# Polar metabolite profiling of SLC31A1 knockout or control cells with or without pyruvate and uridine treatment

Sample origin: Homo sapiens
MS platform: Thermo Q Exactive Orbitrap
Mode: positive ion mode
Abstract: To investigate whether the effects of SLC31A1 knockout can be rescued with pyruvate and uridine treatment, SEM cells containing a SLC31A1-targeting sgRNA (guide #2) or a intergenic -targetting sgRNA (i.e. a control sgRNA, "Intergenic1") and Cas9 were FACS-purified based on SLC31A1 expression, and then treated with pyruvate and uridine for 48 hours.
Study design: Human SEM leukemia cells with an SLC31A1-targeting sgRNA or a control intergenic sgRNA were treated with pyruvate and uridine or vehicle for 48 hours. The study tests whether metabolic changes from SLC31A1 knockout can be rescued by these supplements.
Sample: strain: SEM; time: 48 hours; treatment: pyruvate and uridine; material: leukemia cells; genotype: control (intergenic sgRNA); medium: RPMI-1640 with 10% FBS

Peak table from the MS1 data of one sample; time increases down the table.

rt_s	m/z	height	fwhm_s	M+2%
343	203.175	3.3e4	35	-
343	257.084	3.0e4	12	-
343	203.062	2.9e4	22	-
344	141.123	4.8e4	18	-
344	196.108	4.7e4	28	-
344	91.107	4.5e4	44	-
344	179.064	4.0e4	197	-
344	211.169	3.8e4	38	-
344	263.095	3.7e4	40	-
344	277.091	3.6e4	27	-
344	263.070	3.4e4	9	-
344	120.030	3.2e4	13	-
344	119.093	3.1e4	15	-
346	176.139	1.8e5	25	-
346	306.098	1.7e5	21	-
346	118.090	1.2e5	16	-
346	113.071	8.1e4	77	-
346	171.186	2.7e4	13	-
347	138.116	3.3e5	46	-
347	173.056	2.6e5	35	-
347	315.118	2.0e5	58	-
347	118.120	7.2e4	21	-
347	142.074	5.3e4	37	-
347	288.088	4.2e4	19	-
347	227.055	2.9e4	25	-
349	206.066	1.2e5	61	-
349	319.065	1.2e5	55	-
349	192.050	1.1e5	44	-
349	118.083	8.2e4	16	-
349	450.932	7.2e4	44	-
349	318.117	6.5e4	62	-
349	210.061	5.9e4	52	-
349	295.210	5.1e4	41	-
349	147.055	4.4e4	90	-
349	170.045	4.2e4	55	-
349	80.049	3.8e4	35	-
349	209.153	3.3e4	22	-
350	364.988	1.3e5	61	-
350	197.092	1.1e5	28	-
350	367.003	7.5e4	24	-
350	139.114	7.1e4	34	-
350	139.124	6.9e4	12	-
350	132.098	5.5e4	28	-
350	560.043	4.7e4	9	-
350	138.122	4.7e4	25	-
350	789.612	4.5e4	50	-
350	133.099	4.5e4	18	-
350	110.060	4.4e4	67	-
350	258.060	4.3e4	19	-
350	163.133	4.2e4	120	-
350	190.097	3.7e4	50	-
350	185.083	3.4e4	27	-
351	131.081	3.0e5	64	-
351	139.115	5.5e4	13	-
351	116.070	4.2e4	31	-
351	90.547	3.6e4	19	-
353	133.032	2.9e5	6	-
353	253.082	1.6e5	24	-
353	275.069	1.0e5	16	-
353	180.146	7.6e4	25	-
353	175.107	5.0e4	15	-
353	237.169	3.8e4	61	-
353	196.126	2.9e4	10	-
354	152.016	5.5e4	114	-
354	154.074	4.2e4	32	-
356	130.159	3.1e5	47	-
356	194.084	6.8e4	64	-
356	200.103	4.9e4	71	-
356	602.000	4.2e4	9	-
356	403.003	3.7e4	12	-
356	123.080	3.5e4	34	-
356	182.190	3.4e4	28	-
357	225.087	2.4e5	24	-
357	190.071	1.1e5	52	-
357	113.023	7.8e4	40	-
357	178.035	4.0e4	58	-
357	186.089	3.5e4	25	-
359	548.010	2.0e5	24	-
359	134.118	1.1e5	24	-
359	144.138	9.3e4	84	-
359	164.067	4.7e4	31	-
359	203.112	4.2e4	12	-
359	254.012	4.1e4	24	-
359	341.096	3.9e4	30	-
360	203.093	5.6e4	10	-
360	250.988	4.2e4	41	-
360	185.044	3.7e4	10	-
360	139.075	3.5e4	19	-
360	148.097	3.4e4	10	-
360	285.033	3.0e4	9	-
362	146.060	8.6e4	37	-
362	498.027	5.0e4	34	-
362	187.096	4.5e4	19	-
362	228.232	4.3e4	74	-
363	293.097	2.0e5	6	-
363	276.071	1.8e5	32	-
363	161.092	1.7e5	21	-
363	410.072	1.4e5	12	-
363	286.139	1.3e5	7	-
363	120.062	1.1e5	21	-
363	240.050	6.4e4	19	-
363	159.092	5.3e4	22	-
363	218.102	4.3e4	44	-
363	272.124	4.3e4	35	-
363	185.056	3.4e4	12	-
365	125.071	3.6e5	328	-
365	74.060	1.9e5	59	-
365	168.011	1.5e5	53	-
365	258.060	7.7e4	10	-
365	292.113	7.6e4	88	-
365	224.076	4.8e4	56	-
365	212.164	4.7e4	37	-
365	120.102	4.6e4	12	-
365	315.174	4.3e4	59	-
365	185.084	4.1e4	9	-
365	192.138	4.0e4	40	-
365	299.123	3.4e4	15	-
365	230.175	3.0e4	13	-
366	152.054	1.9e5	25	-
366	102.027	9.5e4	21	-
366	272.135	9.4e4	19	-
366	120.030	7.4e4	22	-
366	229.099	6.6e4	35	-
366	518.033	4.6e4	31	-
366	235.081	3.9e4	19	-
366	152.071	3.6e4	64	-
366	103.061	3.6e4	18	-
368	144.081	6.0e4	22	-
368	198.185	4.2e4	99	-
368	90.547	4.0e4	19	-
368	295.210	3.9e4	51	-
368	158.076	3.4e4	22	-
368	333.128	3.3e4	16	-
368	334.112	3.2e4	24	-
369	270.119	1.1e5	19	-
369	204.100	5.6e4	35	-
369	132.081	3.8e4	16	-
371	109.063	2.6e5	28	-
371	137.045	1.1e5	27	-
371	576.002	1.0e5	50	-
371	155.075	5.6e4	33	-
371	110.060	5.1e4	51	-
371	290.268	4.7e4	54	-
371	557.991	4.4e4	25	-
372	72.044	3.6e5	55	-
372	158.068	3.5e5	27	-
372	155.069	3.3e5	30	-
372	103.052	9.4e4	40	-
372	157.071	6.0e4	34	-
372	319.093	4.8e4	42	-
372	275.124	3.4e4	9	-
374	140.044	1.1e5	22	-
374	102.083	7.7e4	27	-
374	602.000	4.2e4	27	-
374	161.071	3.5e4	16	-
375	912.004	7.2e4	46	-
375	185.165	6.3e4	47	-
375	89.997	6.3e4	13	-
375	135.027	5.8e4	28	-
375	203.062	3.2e4	13	-
377	167.034	4.8e4	96	-
377	311.179	4.4e4	50	-
377	243.097	4.1e4	22	-
377	180.032	3.7e4	37	-
377	314.134	3.5e4	34	-
378	102.058	1.5e5	21	-
378	459.974	9.9e4	46	-
378	516.979	4.0e4	16	-
379	351.009	2.2e5	47	-
379	501.002	6.9e4	38	-
379	268.103	5.6e4	54	-
379	308.117	5.3e4	27	-
379	209.154	3.3e4	9	-
379	445.108	3.3e4	18	-
381	182.067	1.8e5	18	-
381	102.051	1.1e5	7	-
381	197.044	5.1e4	81	-
381	200.165	4.4e4	31	-
381	302.067	3.7e4	12	-
381	140.034	3.5e4	19	-
381	203.175	3.3e4	39	-
381	142.123	3.2e4	30	-
382	102.059	9.8e4	30	-
382	513.084	8.9e4	43	-
382	385.068	7.9e4	89	-
382	178.050	6.1e4	73	-
382	240.142	4.8e4	78	-
382	273.108	3.9e4	49	-
382	274.092	3.8e4	13	-
382	679.003	3.6e4	19	-
382	108.044	3.1e4	15	-
382	270.103	3.1e4	15	-
382	369.091	3.0e4	10	-
384	100.112	3.6e5	83	-
384	102.051	1.4e5	18	-
384	102.028	6.8e4	34	-
384	90.547	5.8e4	19	-
384	120.080	5.3e4	16	-
384	162.055	5.1e4	89	-
384	160.080	4.4e4	22	-
384	227.103	4.2e4	10	-
384	187.108	4.1e4	40	-
384	222.093	4.1e4	9	-
384	199.071	3.2e4	18	-
385	434.933	2.3e5	38	17
385	146.045	1.1e5	24	-
385	102.052	1.0e5	7	-
385	170.117	6.7e4	61	-
385	197.092	4.7e4	30	-
385	124.024	4.0e4	13	-
385	236.113	3.3e4	33	-
385	156.102	2.9e4	13	-
387	830.901	6.1e4	36	-
387	147.076	5.7e4	44	-
387	371.314	3.4e4	33	-
387	126.074	2.7e4	24	-
387	123.080	2.7e4	16	-
388	234.076	8.1e4	34	-
388	460.041	7.3e4	21	-
388	311.036	6.8e4	33	-
388	118.123	5.4e4	28	-
388	250.988	5.3e4	39	-
388	160.097	4.3e4	48	-
390	836.906	3.2e5	21	26
390	373.279	8.1e4	24	-
390	188.055	7.6e4	28	-
390	630.045	6.1e4	28	-
390	561.071	5.9e4	39	-
390	282.119	5.8e4	18	-
390	120.085	4.6e4	43	-
390	342.059	4.6e4	16	-
390	286.248	4.1e4	27	-
390	170.045	3.6e4	43	-
390	99.055	3.3e4	18	-
390	315.174	3.3e4	16	-
390	152.071	3.2e4	10	-
390	264.107	3.0e4	24	-
391	90.091	2.9e5	16	-
391	178.123	2.9e5	31	-
391	152.057	2.5e5	18	-
391	188.128	1.7e5	27	-
391	852.880	1.1e5	22	-
391	213.106	5.1e4	18	-
391	275.123	3.5e4	27	-
391	218.113	2.9e4	13	-
393	102.128	1.9e5	37	-
393	162.112	1.1e5	21	-
393	345.086	7.7e4	43	-
393	493.119	5.2e4	25	-
393	102.060	3.7e4	9	-
394	247.128	1.3e5	18	-
394	218.066	5.4e4	28	-
394	437.079	4.2e4	13	-
394	305.133	4.1e4	40	-
394	204.134	4.1e4	15	-
394	212.149	3.1e4	23	-
396	138.091	4.5e4	27	-
396	157.170	3.5e4	10	-
397	380.089	2.3e5	30	-
397	854.878	3.6e4	13	-
397	286.104	2.9e4	16	-
399	161.165	3.5e5	23	-
399	124.023	5.3e4	20	-
399	173.165	5.1e4	21	-
399	398.147	4.1e4	12	-
399	207.124	3.7e4	23	-
400	120.061	1.7e5	56	-
400	235.100	4.0e4	26	-
400	178.035	3.0e4	12	-
402	247.109	2.2e5	17	-
402	286.139	1.3e5	6	-
402	148.097	1.2e5	24	-
402	338.088	6.2e4	67	-
402	287.123	5.9e4	61	-
402	337.104	5.8e4	59	-
402	172.108	4.3e4	46	-
402	190.097	4.1e4	17	-
402	215.102	4.0e4	14	-
402	307.113	3.7e4	24	-
402	391.086	2.7e4	8	-
403	152.057	1.5e5	14	-
403	130.086	1.0e5	42	-
403	300.068	9.8e4	18	-
403	246.113	5.4e4	17	-
403	358.196	4.8e4	18	-
403	208.154	2.9e4	17	-
405	120.061	2.3e5	12	-
405	397.143	2.1e5	18	-
405	461.358	1.2e5	60	-
405	120.071	9.1e4	23	-
405	302.016	5.3e4	20	-
405	120.074	3.9e4	12	-
405	152.071	3.7e4	8	-
405	89.071	2.7e4	14	-
406	85.028	1.8e5	23	-
406	157.133	1.4e5	23	-
406	408.970	1.3e5	15	-
406	440.941	1.3e5	24	-
406	804.938	1.2e5	17	-
406	162.009	1.2e5	36	-
406	367.092	1.1e5	23	-
406	203.122	8.0e4	24	-
406	182.045	7.6e4	18	-
406	120.080	6.1e4	18	-
406	223.043	5.8e4	18	-
406	168.158	3.7e4	26	-
406	481.112	2.8e4	8	-
406	187.079	2.8e4	11	-
408	224.039	2.4e5	18	-
408	222.055	1.2e5	27	-
408	349.140	8.6e4	17	-
408	249.119	5.3e4	23	-
408	384.085	5.3e4	49	-
408	457.303	5.0e4	52	-
408	181.097	4.1e4	18	-
408	174.998	3.2e4	8	-
409	181.028	2.8e5	30	-
409	120.069	1.9e5	23	-
409	183.061	1.7e5	32	-
409	146.165	1.1e5	18	-
409	224.088	9.4e4	29	-
409	208.075	5.8e4	26	-
409	456.916	4.8e4	6	-
409	166.054	4.3e4	18	-
409	302.243	4.2e4	27	-
409	206.090	3.3e4	9	-
411	206.077	3.6e5	30	-
411	120.100	1.2e5	24	-
411	444.378	9.4e4	36	-
411	124.024	9.3e4	20	-
411	721.501	6.8e4	85	-
411	209.003	6.0e4	8	-
411	164.007	5.1e4	24	-
411	284.098	4.3e4	11	-
411	158.165	3.3e4	20	-
412	257.113	7.6e4	26	-
412	299.084	6.8e4	17	-
412	140.002	6.8e4	33	-
412	270.148	6.2e4	8	-
412	806.933	4.7e4	18	-
412	121.071	4.6e4	15	-
412	396.159	4.0e4	9	-
412	398.127	3.9e4	24	-
414	88.112	3.5e5	12	-
414	295.053	2.0e5	15	-
414	279.058	1.4e5	25	-
414	121.063	1.2e5	34	-
414	410.968	5.5e4	7	-
414	132.095	5.5e4	9	-
415	248.093	2.6e5	10	-
415	173.201	2.4e5	139	-
415	412.143	1.3e5	15	-
415	214.032	1.2e5	12	-
415	359.127	1.0e5	13	-
415	276.107	9.5e4	16	-
415	140.071	5.5e4	48	-
417	164.092	1.0e5	13	-
417	413.139	9.1e4	13	-
417	353.097	7.9e4	21	-
417	366.074	7.4e4	10	-
417	159.185	6.3e4	64	-
417	299.075	5.9e4	12	-
417	198.087	4.6e4	15	-
418	297.068	2.7e5	19	-
418	325.063	2.4e5	13	-
418	195.076	2.1e5	18	-
418	116.064	1.6e5	16	-
418	383.100	1.0e5	16	-
418	424.144	9.3e4	15	-
418	479.186	8.1e4	12	-
418	140.053	6.2e4	10	-
418	357.092	6.0e4	10	-
418	177.160	5.6e4	32	-
418	205.118	5.2e4	13	-
420	436.141	2.2e5	16	-
420	385.086	1.5e5	13	-
420	271.092	1.2e5	15	-
420	123.097	9.2e4	18	-
420	130.123	8.4e4	24	-
420	428.138	8.3e4	18	-
420	504.071	7.3e4	10	-
420	396.112	6.6e4	12	-
420	256.082	6.2e4	15	-
420	168.069	5.7e4	75	-
420	284.112	5.0e4	9	-
420	601.333	4.4e4	12	-
421	116.066	3.9e5	7	-
421	182.048	2.1e5	13	-
421	259.092	2.1e5	31	-
421	359.107	2.0e5	19	-
421	401.069	1.9e5	15	-
421	289.102	1.8e5	15	-
421	188.092	1.5e5	16	-
421	272.087	1.4e5	19	-
421	298.052	1.4e5	15	-
421	452.074	1.3e5	18	-
421	340.112	1.1e5	30	-
421	379.085	7.7e4	15	-
421	328.076	7.6e4	10	-
421	431.075	6.7e4	13	-
